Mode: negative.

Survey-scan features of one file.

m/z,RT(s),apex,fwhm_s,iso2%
137.008,40,5.4e1,39,-
502.917,43,2.9e2,3,-
418.895,43,1.9e2,3,-
762.835,43,9.4e1,3,-
534.870,43,9.2e1,3,-
520.883,43,6.9e1,3,-
748.844,43,6.7e1,3,-
763.820,43,6.2e1,3,-
649.837,43,5.3e1,3,-
975.806,43,4.7e1,3,-
272.957,43,7.8e2,5,-
288.935,43,5.9e2,4,-
516.896,43,4.4e2,4,53
402.915,43,4.2e2,4,38
500.919,43,3.8e2,3,-
174.955,43,3.3e2,5,-
114.987,43,3.2e2,6,-
274.957,43,3.2e2,4,-
273.961,43,2.7e2,4,-
386.938,43,2.5e2,4,-
501.921,43,2.4e2,3,-
532.872,43,2.2e2,3,-
631.878,43,1.4e2,3,-
616.895,43,1.2e2,3,54
388.938,43,1.2e2,4,-
760.838,43,1.2e2,4,-
744.858,43,1.2e2,3,-
614.898,43,1.1e2,3,-
130.972,43,1.0e2,4,-
548.850,43,7.2e1,3,-
874.813,43,6.6e1,3,-
859.826,43,5.3e1,3,-
988.798,43,4.8e1,3,-
731.877,43,4.4e1,2,-
891.790,43,4.2e1,3,-
426.914,43,3.8e1,4,-
646.852,44,1.4e2,3,68
745.856,44,9.3e1,3,-
615.903,44,8.5e1,3,-
115.990,44,6.4e1,5,-
890.798,44,5.8e1,3,-
777.809,44,4.6e1,2,-
228.970,44,4.1e1,3,-
116.986,44,6.4e1,5,-
146.960,44,6.3e1,3,-
304.912,45,1.6e2,4,-
158.976,46,8.0e2,6,20
328.900,46,2.2e2,2,-
242.939,46,7.1e2,2,-
326.901,46,5.9e2,2,-
410.863,46,4.3e2,2,-
145.932,46,7.9e1,2,-
190.929,46,6.9e1,3,-
718.687,47,4.8e2,3,-
1306.415,47,2.7e2,2,-
532.791,47,1.3e2,3,-
448.831,47,1.2e2,3,-
784.674,47,1.2e2,3,-
700.711,47,1.1e2,3,-
1263.430,47,9.9e1,2,-
552.760,47,8.7e1,3,-
870.633,47,8.7e1,2,-
1810.192,47,8.1e1,2,-
1424.368,47,5.3e1,2,-
1542.325,47,5.1e1,3,-
296.879,47,1.5e3,4,-
380.841,47,1.2e3,3,-
548.764,47,1.0e3,3,-
464.802,47,9.6e2,3,40
632.725,47,8.2e2,3,-
716.686,47,7.0e2,3,-
800.649,47,6.9e2,3,72
884.609,47,5.5e2,3,-
634.723,47,4.7e2,3,-
550.763,47,4.6e2,3,-
382.842,47,4.3e2,3,-
1054.533,47,3.8e2,2,41
298.882,47,3.8e2,3,-
970.572,47,3.5e2,3,-
1052.531,47,3.2e2,2,-
1136.493,47,3.0e2,3,-
1390.374,47,2.3e2,2,-
112.986,47,2.2e2,4,-
280.911,47,1.7e2,3,-
1308.418,47,1.6e2,2,-
1224.448,47,1.6e2,3,-
972.574,47,1.5e2,3,-
1476.340,47,1.3e2,2,-
616.756,47,1.2e2,3,-
1644.273,47,1.2e2,2,-
1726.234,47,1.1e2,2,-
1139.493,47,1.1e2,2,-
214.919,47,1.0e2,3,-
1347.397,47,9.5e1,2,-
1122.537,47,6.4e1,3,-
1456.368,47,6.3e1,3,-
1178.467,47,4.8e1,2,-
1465.356,47,4.1e1,2,-
128.956,48,2.6e3,4,-
212.921,48,5.3e2,4,-
974.535,48,3.4e2,2,-
130.958,48,2.6e2,3,-
676.868,48,1.9e2,3,-
196.948,48,8.4e1,3,-
297.889,48,7.7e1,3,-
554.724,48,3.3e2,2,-
424.990,48,2.8e2,3,-
844.790,48,1.6e2,2,-
131.082,48,1.6e2,4,-
304.838,48,1.2e2,2,-
129.964,48,1.0e2,3,-
173.102,49,7.2e2,2,-
257.066,49,5.0e2,2,-
131.044,49,1.2e3,3,-
113.035,50,1.5e2,3,-
114.019,50,1.1e2,3,-
132.029,50,1.0e3,2,-
127.048,50,4.1e2,3,-
215.034,50,2.2e2,2,-
109.040,50,1.4e2,3,-
280.992,50,6.5e1,2,-
333.059,51,2.4e2,3,-
355.088,51,2.3e2,2,-
259.023,51,2.1e2,3,-
128.035,51,1.9e2,3,-
504.758,51,1.9e2,2,-
602.743,51,7.3e1,3,-
245.041,51,3.6e2,3,-
242.054,51,3.2e2,2,-
330.874,51,1.0e2,2,-
394.951,51,8.0e1,2,-
165.042,51,5.6e1,5,-
162.939,52,2.5e2,2,-
107.993,53,5.3e1,5,-
353.088,53,7.4e1,3,-
316.741,55,1.8e2,3,-
603.004,55,1.2e2,3,-
126.907,55,4.8e1,4,-
738.931,55,4.8e1,5,-
565.045,56,6.6e2,12,-
700.972,56,6.4e1,4,-
360.714,56,4.2e1,5,-
232.888,56,2.0e2,5,-
606.069,56,1.6e2,5,-
404.099,57,1.8e3,3,-
377.082,57,1.3e3,2,-
1161.266,57,9.3e2,2,25
379.082,57,5.3e2,2,-
1503.383,57,4.3e2,2,-
405.109,57,3.3e2,3,-
575.009,57,2.9e2,4,-
917.124,57,2.0e2,3,-
162.940,57,1.8e2,2,-
736.133,57,1.8e2,3,-
920.110,57,1.2e2,3,-
261.072,57,8.1e1,6,-
903.754,57,8.1e1,2,-
945.120,57,7.3e1,4,-
135.920,57,6.2e1,3,-
425.078,57,5.8e1,3,-
605.176,57,5.3e1,3,-
463.042,57,4.0e1,7,-
781.195,57,1.8e3,2,-
683.221,57,1.2e3,2,-
440.086,57,6.8e2,2,-
601.130,57,6.3e2,3,-
819.148,57,4.9e2,3,25
1123.317,57,4.5e2,2,-
342.112,57,3.6e2,3,-
242.079,57,3.4e2,2,-
441.081,57,3.3e2,3,-
179.054,57,3.0e2,2,-
584.192,57,2.3e2,2,-
943.253,57,2.0e2,4,-
1004.216,57,1.4e2,2,-
835.108,57,1.1e2,3,-
1259.254,57,1.0e2,2,-
551.184,57,9.1e1,2,-
879.174,57,8.4e1,2,-
535.032,57,6.3e1,5,-
589.969,57,3.8e1,3,-
422.023,58,5.1e2,2,-
175.023,58,4.1e2,3,-
209.067,58,2.7e2,3,-
540.047,58,1.8e2,3,-
503.161,58,1.7e2,2,-
643.167,58,1.2e2,4,-
492.999,58,9.5e1,2,-
357.087,58,7.2e1,3,-
760.076,58,6.1e1,3,-
101.024,58,5.2e1,3,-
115.003,58,1.4e2,16,-
491.990,58,8.7e1,4,-
477.032,58,5.2e1,6,-
577.979,58,4.3e1,3,-
612.954,59,4.4e1,3,-
566.050,59,8.7e1,10,-
143.000,60,4.3e1,4,-
133.014,60,1.4e2,9,-
535.030,61,3.7e1,7,-
